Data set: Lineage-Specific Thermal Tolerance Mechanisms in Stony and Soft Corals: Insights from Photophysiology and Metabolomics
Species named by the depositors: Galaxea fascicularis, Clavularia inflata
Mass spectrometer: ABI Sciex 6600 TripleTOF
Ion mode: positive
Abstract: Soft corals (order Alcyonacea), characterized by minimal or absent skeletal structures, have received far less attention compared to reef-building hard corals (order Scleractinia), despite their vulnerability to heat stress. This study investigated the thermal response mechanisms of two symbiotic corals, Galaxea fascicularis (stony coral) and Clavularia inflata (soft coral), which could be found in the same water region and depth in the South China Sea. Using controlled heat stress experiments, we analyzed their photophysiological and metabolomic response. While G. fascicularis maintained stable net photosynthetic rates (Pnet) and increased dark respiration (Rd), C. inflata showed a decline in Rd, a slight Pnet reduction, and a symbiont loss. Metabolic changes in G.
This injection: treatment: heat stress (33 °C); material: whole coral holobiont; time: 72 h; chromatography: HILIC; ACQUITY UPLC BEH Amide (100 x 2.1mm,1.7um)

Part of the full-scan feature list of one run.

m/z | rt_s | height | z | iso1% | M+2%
89.179 | 98 | 2.3e6 | - | - | -
335.258 | 98 | 1.3e6 | - | - | -
277.216 | 98 | 1.0e6 | - | - | -
71.060 | 98 | 9.3e5 | - | - | -
276.204 | 98 | 8.4e5 | - | - | -
596.414 | 99 | 2.1e6 | - | - | -
161.107 | 99 | 1.7e6 | - | - | -
216.124 | 99 | 1.1e6 | - | - | -
332.230 | 99 | 1.0e6 | - | - | -
191.081 | 99 | 9.2e5 | - | - | -
139.123 | 99 | 8.1e5 | - | - | -
574.431 | 99 | 6.6e6 | 1 | 33 | -
284.295 | 99 | 2.7e6 | - | - | -
609.451 | 99 | 1.5e6 | - | - | -
130.061 | 99 | 1.1e6 | - | - | -
177.066 | 99 | 1.1e6 | - | - | -
162.066 | 99 | 9.1e5 | - | - | -
87.068 | 99 | 8.7e5 | - | - | -
241.119 | 99 | 8.5e5 | - | - | -
126.077 | 100 | 6.8e6 | - | - | -
189.088 | 100 | 1.0e6 | - | - | -
560.415 | 101 | 3.1e6 | - | - | -
388.254 | 101 | 1.1e6 | - | - | -
331.263 | 101 | 3.4e6 | - | - | -
790.573 | 101 | 2.3e6 | - | - | -
582.398 | 101 | 1.3e6 | - | - | -
321.278 | 101 | 1.1e6 | - | - | -
191.104 | 101 | 9.0e5 | - | - | -
149.071 | 101 | 8.2e5 | - | - | -
84.056 | 102 | 8.9e6 | - | - | -
101.071 | 102 | 4.2e6 | - | - | -
128.107 | 102 | 2.6e6 | - | - | -
89.179 | 102 | 2.4e6 | - | - | -
99.092 | 102 | 2.3e6 | - | - | -
132.102 | 102 | 1.7e6 | - | - | -
112.112 | 102 | 9.5e5 | - | - | -
141.102 | 102 | 9.4e5 | - | - | -
179.129 | 102 | 9.4e5 | - | - | -
110.071 | 103 | 1.2e7 | - | - | -
630.420 | 103 | 1.5e6 | - | - | -
